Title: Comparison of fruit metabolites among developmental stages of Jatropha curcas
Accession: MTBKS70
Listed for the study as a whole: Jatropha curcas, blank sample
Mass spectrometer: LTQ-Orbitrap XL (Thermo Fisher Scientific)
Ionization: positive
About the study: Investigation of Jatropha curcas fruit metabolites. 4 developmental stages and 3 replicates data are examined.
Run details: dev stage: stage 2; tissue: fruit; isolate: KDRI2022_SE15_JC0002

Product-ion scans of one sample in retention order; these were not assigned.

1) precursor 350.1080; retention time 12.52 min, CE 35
Dominant, over 30%: m/z 332.8284
Intermediate, 5 to 30%: m/z 171.0925, 331.1483, 332.1425

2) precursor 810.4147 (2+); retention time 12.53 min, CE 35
Dominant, over 30%: m/z 679.8356, 736.3864, 737.0689
Intermediate, 5 to 30%: m/z 666.1025, 680.4490, 681.1091, 722.6437, 738.0142, 788.1131, 789.0478, 793.5937, 801.7739, 1065.4590, 1066.5347, 1164.4153, 1165.4175, 1221.5465, 1222.6083

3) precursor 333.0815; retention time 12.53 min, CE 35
Dominant, over 30%: m/z 170.9825
Intermediate, 5 to 30%: m/z 315.0042
Minor, up to 5%: m/z 127.0125, 153.0506

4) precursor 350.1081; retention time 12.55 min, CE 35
Dominant, over 30%: m/z 332.8672
Intermediate, 5 to 30%: m/z 171.0137, 332.1826
Minor, up to 5%: m/z 180.1051

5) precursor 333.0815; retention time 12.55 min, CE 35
Dominant, over 30%: m/z 171.0211
Intermediate, 5 to 30%: m/z 314.9323

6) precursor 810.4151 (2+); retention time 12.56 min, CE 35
Dominant, over 30%: m/z 679.8521, 736.5703, 802.0837
Intermediate, 5 to 30%: m/z 666.0776, 680.4866, 722.6550, 737.4868, 787.9879, 788.5980, 793.1588, 801.4178, 994.4214, 1065.4877, 1164.5513, 1165.5233, 1221.5332
Minor, up to 5%: m/z 1066.4279, 1222.5945

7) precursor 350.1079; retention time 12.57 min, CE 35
Dominant, over 30%: m/z 332.2410, 332.8636
Intermediate, 5 to 30%: m/z 170.9944
Minor, up to 5%: m/z 180.1587

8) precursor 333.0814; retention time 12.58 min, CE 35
Dominant, over 30%: m/z 171.0204
Intermediate, 5 to 30%: m/z 315.0145

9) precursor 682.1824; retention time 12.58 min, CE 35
Dominant, over 30%: m/z 332.8620, 350.0379
Intermediate, 5 to 30%: m/z 315.0887, 494.5693, 662.7072, 663.8362, 664.5073
Minor, up to 5%: m/z 324.8990, 331.9357, 511.0635, 666.3673

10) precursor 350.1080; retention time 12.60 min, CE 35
Dominant, over 30%: m/z 332.8450
Intermediate, 5 to 30%: m/z 171.0350, 332.1536

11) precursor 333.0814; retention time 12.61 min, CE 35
Dominant, over 30%: m/z 171.0430
Intermediate, 5 to 30%: m/z 314.9643

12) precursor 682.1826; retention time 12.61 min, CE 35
Dominant, over 30%: m/z 332.8359, 349.7984
Intermediate, 5 to 30%: m/z 314.9590, 663.5438, 664.5123

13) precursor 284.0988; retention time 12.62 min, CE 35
Dominant, over 30%: m/z 152.0860

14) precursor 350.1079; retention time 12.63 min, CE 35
Dominant, over 30%: m/z 332.8679
Intermediate, 5 to 30%: m/z 171.0786, 332.1369
Minor, up to 5%: m/z 180.0334

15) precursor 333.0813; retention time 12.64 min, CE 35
Dominant, over 30%: m/z 171.1367
Intermediate, 5 to 30%: m/z 314.9419

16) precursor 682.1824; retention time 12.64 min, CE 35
Dominant, over 30%: m/z 332.9347, 349.7724
Intermediate, 5 to 30%: m/z 315.0829, 332.0284, 493.7525, 494.6564, 663.9738
Minor, up to 5%: m/z 662.6406, 664.8238

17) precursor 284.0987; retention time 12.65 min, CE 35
Dominant, over 30%: m/z 152.0654

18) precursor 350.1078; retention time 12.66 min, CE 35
Dominant, over 30%: m/z 332.8466
Intermediate, 5 to 30%: m/z 171.0573, 332.1377
Minor, up to 5%: m/z 180.1672

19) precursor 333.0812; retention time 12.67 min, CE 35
Dominant, over 30%: m/z 171.0528
Intermediate, 5 to 30%: m/z 314.9938

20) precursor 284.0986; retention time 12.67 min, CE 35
Dominant, over 30%: m/z 152.0742

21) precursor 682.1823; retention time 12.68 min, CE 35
Dominant, over 30%: m/z 332.8655, 349.9387
Intermediate, 5 to 30%: m/z 315.0959, 332.0548, 349.2997, 494.2740, 663.4714, 664.2745
Minor, up to 5%: m/z 324.7984, 493.2136

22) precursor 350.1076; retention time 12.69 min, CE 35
Dominant, over 30%: m/z 332.7534
Intermediate, 5 to 30%: m/z 171.0113
Minor, up to 5%: m/z 180.1875, 331.4078

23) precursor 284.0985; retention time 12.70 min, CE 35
Dominant, over 30%: m/z 152.0804

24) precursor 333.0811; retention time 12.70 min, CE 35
Dominant, over 30%: m/z 171.1424
Intermediate, 5 to 30%: m/z 314.9834

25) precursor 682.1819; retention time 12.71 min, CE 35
Dominant, over 30%: m/z 332.7802, 350.0135
Intermediate, 5 to 30%: m/z 315.1506, 349.3444, 494.4019, 663.0486, 663.7493, 664.4549
Minor, up to 5%: m/z 324.9218, 666.3882

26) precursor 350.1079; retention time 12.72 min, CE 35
Dominant, over 30%: m/z 332.8831
Intermediate, 5 to 30%: m/z 171.1554, 332.1964
Minor, up to 5%: m/z 180.1070

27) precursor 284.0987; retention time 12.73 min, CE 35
Dominant, over 30%: m/z 152.0844

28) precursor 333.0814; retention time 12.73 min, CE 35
Dominant, over 30%: m/z 171.1558
Intermediate, 5 to 30%: m/z 314.9465

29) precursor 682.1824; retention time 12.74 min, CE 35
Dominant, over 30%: m/z 332.9203, 349.9185
Intermediate, 5 to 30%: m/z 314.9896, 349.2531, 494.4794, 663.1185, 664.2117
Minor, up to 5%: m/z 332.2266, 493.7328, 511.1460

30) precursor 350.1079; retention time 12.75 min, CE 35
Dominant, over 30%: m/z 332.7859
Intermediate, 5 to 30%: m/z 171.1254

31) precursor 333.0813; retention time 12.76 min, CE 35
Dominant, over 30%: m/z 171.0255
Intermediate, 5 to 30%: m/z 314.9864

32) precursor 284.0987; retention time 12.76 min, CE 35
Dominant, over 30%: m/z 152.0439

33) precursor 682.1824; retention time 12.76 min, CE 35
Dominant, over 30%: m/z 332.8558, 349.9908
Intermediate, 5 to 30%: m/z 314.9907, 332.2120, 349.2591, 493.9649, 494.8452, 663.4730, 664.2109
Minor, up to 5%: m/z 324.9061, 502.0004, 519.7707

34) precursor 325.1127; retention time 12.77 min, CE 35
Dominant, over 30%: m/z 144.9619, 163.1123, 270.9286, 288.9432
Intermediate, 5 to 30%: m/z 97.1011, 109.0699, 127.0939, 252.8824, 288.0362, 307.1062

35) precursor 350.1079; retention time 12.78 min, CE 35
Dominant, over 30%: m/z 332.8511
Intermediate, 5 to 30%: m/z 171.1458, 332.0565
Minor, up to 5%: m/z 180.1028

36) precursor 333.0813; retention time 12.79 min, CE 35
Dominant, over 30%: m/z 171.1588
Intermediate, 5 to 30%: m/z 315.0547

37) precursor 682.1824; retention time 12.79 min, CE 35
Dominant, over 30%: m/z 332.8678, 349.8984
Intermediate, 5 to 30%: m/z 315.0876, 349.2595, 494.5913, 663.7580, 664.6063
Minor, up to 5%: m/z 324.9091, 332.1424, 493.5762, 511.0322, 662.9484

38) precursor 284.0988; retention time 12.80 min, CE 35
Dominant, over 30%: m/z 152.0575
Minor, up to 5%: m/z 265.1985

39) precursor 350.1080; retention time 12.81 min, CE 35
Dominant, over 30%: m/z 332.8770
Intermediate, 5 to 30%: m/z 171.0527, 332.2443
Minor, up to 5%: m/z 180.1152, 315.0375

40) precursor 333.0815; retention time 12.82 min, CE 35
Dominant, over 30%: m/z 171.0681
Intermediate, 5 to 30%: m/z 314.9940

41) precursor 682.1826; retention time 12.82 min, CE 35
Dominant, over 30%: m/z 332.9188, 349.8304
Intermediate, 5 to 30%: m/z 315.1735, 331.7504, 349.1873, 493.4825, 494.3604, 663.1846, 664.2309
Minor, up to 5%: m/z 324.8624, 511.2595, 661.9876, 666.7078

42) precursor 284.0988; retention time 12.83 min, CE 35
Dominant, over 30%: m/z 152.0510
Minor, up to 5%: m/z 265.2009

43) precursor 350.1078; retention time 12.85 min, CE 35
Dominant, over 30%: m/z 332.8474
Intermediate, 5 to 30%: m/z 171.0567, 332.1248
Minor, up to 5%: m/z 180.1191, 315.0453

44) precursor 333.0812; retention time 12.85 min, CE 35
Dominant, over 30%: m/z 171.1934
Intermediate, 5 to 30%: m/z 314.9403

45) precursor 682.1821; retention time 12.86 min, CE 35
Dominant, over 30%: m/z 332.9764, 349.4019, 350.0613, 666.7262
Intermediate, 5 to 30%: m/z 314.9878, 332.3049, 510.5459, 663.1204, 664.2366
Minor, up to 5%: m/z 368.3030, 500.9485, 501.9307, 511.2430, 518.6992, 634.6592, 661.9399

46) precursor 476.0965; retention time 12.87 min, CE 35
Dominant, over 30%: m/z 347.0407
Intermediate, 5 to 30%: m/z 329.0924, 401.1736
Minor, up to 5%: m/z 243.9828

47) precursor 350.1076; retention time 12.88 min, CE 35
Dominant, over 30%: m/z 332.7508
Intermediate, 5 to 30%: m/z 171.0670, 331.7275

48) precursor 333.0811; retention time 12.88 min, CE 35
Dominant, over 30%: m/z 171.1400
Intermediate, 5 to 30%: m/z 314.9591

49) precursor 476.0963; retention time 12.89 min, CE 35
Dominant, over 30%: m/z 347.0359
Intermediate, 5 to 30%: m/z 329.0967, 348.0671, 401.1379
Minor, up to 5%: m/z 244.0116, 330.0210

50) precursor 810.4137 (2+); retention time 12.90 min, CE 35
Dominant, over 30%: m/z 679.7935, 680.4692, 736.3755, 737.0440, 801.8359, 1164.4625
Intermediate, 5 to 30%: m/z 666.0947, 722.4172, 723.1352, 787.8961, 788.5209, 793.5632, 802.4924, 1065.4413, 1066.4517, 1165.4858, 1221.5508, 1222.5746

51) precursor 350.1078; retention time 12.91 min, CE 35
Dominant, over 30%: m/z 332.8674
Intermediate, 5 to 30%: m/z 171.0401, 332.2100
Minor, up to 5%: m/z 180.1508, 314.9764, 331.1279

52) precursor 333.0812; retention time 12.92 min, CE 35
Dominant, over 30%: m/z 171.1571
Intermediate, 5 to 30%: m/z 314.9518

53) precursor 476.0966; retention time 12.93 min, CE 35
Dominant, over 30%: m/z 347.0527
Intermediate, 5 to 30%: m/z 329.0951, 401.1209
Minor, up to 5%: m/z 244.0299, 312.0052, 458.1380

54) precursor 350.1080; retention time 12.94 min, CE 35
Dominant, over 30%: m/z 332.2891, 332.8973
Intermediate, 5 to 30%: m/z 171.0222, 315.0295
Minor, up to 5%: m/z 180.1184

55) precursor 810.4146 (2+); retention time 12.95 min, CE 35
Dominant, over 30%: m/z 736.5826
Intermediate, 5 to 30%: m/z 665.8199, 666.5347, 679.8405, 680.5800, 722.6071, 737.5682, 787.9127, 788.5570, 793.5945, 801.8427, 1065.4520, 1164.4973, 1165.4872, 1221.5417, 1222.5597
Minor, up to 5%: m/z 994.4504, 1166.6119

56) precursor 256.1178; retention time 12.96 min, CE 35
Dominant, over 30%: m/z 197.0742
Intermediate, 5 to 30%: m/z 198.0891
Minor, up to 5%: m/z 237.1597

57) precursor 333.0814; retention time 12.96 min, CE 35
Dominant, over 30%: m/z 170.9953
Intermediate, 5 to 30%: m/z 315.0098
Minor, up to 5%: m/z 127.0015, 153.0979

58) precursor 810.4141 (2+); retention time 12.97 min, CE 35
Dominant, over 30%: m/z 736.7365
Intermediate, 5 to 30%: m/z 666.1191, 679.8738, 680.6541, 722.6591, 736.0689, 787.8715, 788.7813, 793.4842, 801.7369, 1065.4871, 1164.4125, 1165.4771, 1221.5203, 1222.5229
Minor, up to 5%: m/z 737.9086, 1066.5308, 1166.5564

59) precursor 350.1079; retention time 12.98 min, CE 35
Dominant, over 30%: m/z 332.8538
Intermediate, 5 to 30%: m/z 171.0933, 314.9648, 331.3102, 332.1448
Minor, up to 5%: m/z 180.1355

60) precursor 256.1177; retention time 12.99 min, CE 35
Dominant, over 30%: m/z 197.0759
Intermediate, 5 to 30%: m/z 198.0559, 237.0919

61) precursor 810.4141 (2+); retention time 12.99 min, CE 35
Dominant, over 30%: m/z 680.2045, 736.3460, 737.0508, 801.8202, 802.4515
Intermediate, 5 to 30%: m/z 665.9089, 666.5240, 680.9993, 722.7030, 788.2328, 793.7094, 1065.4838, 1066.4958, 1164.3757, 1165.5176, 1166.4792, 1221.4978, 1222.5430

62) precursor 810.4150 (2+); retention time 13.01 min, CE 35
Dominant, over 30%: m/z 680.0816, 736.5563
Intermediate, 5 to 30%: m/z 666.0727, 681.0366, 722.6243, 737.5149, 788.1010, 793.2924, 802.0391, 994.5275, 1065.4398, 1164.5094, 1165.4827, 1221.5057, 1222.5594
Minor, up to 5%: m/z 723.5599, 1066.4674, 1166.4601

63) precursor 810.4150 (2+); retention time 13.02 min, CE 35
Dominant, over 30%: m/z 680.0825, 736.3560, 737.1276, 801.8331
Intermediate, 5 to 30%: m/z 665.7966, 666.4469, 681.0949, 722.6233, 723.6385, 788.0709, 789.0881, 802.5179, 1065.4879, 1066.5000, 1164.4944, 1165.5941, 1166.4978, 1221.5659

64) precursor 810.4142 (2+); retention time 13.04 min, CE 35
Dominant, over 30%: m/z 679.8648, 680.5634, 736.3510, 737.1082, 1164.4443
Intermediate, 5 to 30%: m/z 666.0494, 722.6760, 723.6379, 788.1028, 793.2403, 801.7343, 994.3505, 1065.4814, 1066.5476, 1165.5291, 1166.5962, 1221.4507, 1222.4763

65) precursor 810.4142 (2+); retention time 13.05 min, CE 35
Dominant, over 30%: m/z 679.8660, 680.6419, 736.3431, 737.0532, 801.8245, 1164.5178
Intermediate, 5 to 30%: m/z 666.0076, 722.3512, 723.1644, 738.0673, 788.2548, 793.5941, 802.6540, 994.4250, 1065.5015, 1165.5652, 1221.5388, 1222.5793

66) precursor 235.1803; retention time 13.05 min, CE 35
Dominant, over 30%: m/z 86.0634
Intermediate, 5 to 30%: m/z 87.0486, 166.1575
Minor, up to 5%: m/z 220.9674

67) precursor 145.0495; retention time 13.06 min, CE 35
Dominant, over 30%: m/z 126.9964
Intermediate, 5 to 30%: m/z 75.0154, 98.9995
Minor, up to 5%: m/z 85.0213

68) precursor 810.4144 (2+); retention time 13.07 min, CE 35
Dominant, over 30%: m/z 679.8458, 680.6392, 736.3859, 737.0493, 1164.4617
Intermediate, 5 to 30%: m/z 665.8660, 666.5961, 722.2592, 723.1081, 738.0085, 788.1381, 793.5609, 801.7625, 1065.4888, 1165.5128, 1166.5780, 1221.5116, 1222.5303

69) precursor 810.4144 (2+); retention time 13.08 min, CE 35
Dominant, over 30%: m/z 680.6714, 736.6266
Intermediate, 5 to 30%: m/z 666.1109, 679.8649, 722.3587, 723.0700, 737.5455, 787.7870, 788.4814, 793.1447, 801.7969, 802.5347, 1065.4845, 1164.5515, 1165.5081, 1221.5088, 1222.4944
Minor, up to 5%: m/z 1166.5045

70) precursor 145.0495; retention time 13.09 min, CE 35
Dominant, over 30%: m/z 126.9892
Intermediate, 5 to 30%: m/z 75.0240, 99.0393
Minor, up to 5%: m/z 84.9804

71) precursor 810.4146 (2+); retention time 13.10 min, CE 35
Dominant, over 30%: m/z 736.5917
Intermediate, 5 to 30%: m/z 666.0812, 679.8466, 680.4760, 722.6395, 737.5343, 787.8691, 788.5571, 793.1832, 801.9379, 1065.4932, 1164.4805, 1165.5177, 1221.4926
Minor, up to 5%: m/z 667.0005, 994.3723, 1066.4119, 1222.5061

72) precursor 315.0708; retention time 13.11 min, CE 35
Dominant, over 30%: m/z 153.0099, 297.0574
Intermediate, 5 to 30%: m/z 171.0153, 296.3091
Minor, up to 5%: m/z 127.1102, 135.0027, 279.0502

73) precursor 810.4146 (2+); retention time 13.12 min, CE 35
Dominant, over 30%: m/z 680.4980, 736.6614, 801.8002
Intermediate, 5 to 30%: m/z 665.9130, 666.5694, 679.8777, 722.7021, 737.5160, 787.8259, 788.4476, 802.5261, 1065.3962, 1066.4772, 1164.4427, 1165.5491, 1221.5157, 1222.5621
Minor, up to 5%: m/z 994.4334

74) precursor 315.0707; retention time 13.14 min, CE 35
Dominant, over 30%: m/z 153.0176, 297.0556
Intermediate, 5 to 30%: m/z 171.0152, 296.3611
Minor, up to 5%: m/z 127.0157, 278.9373
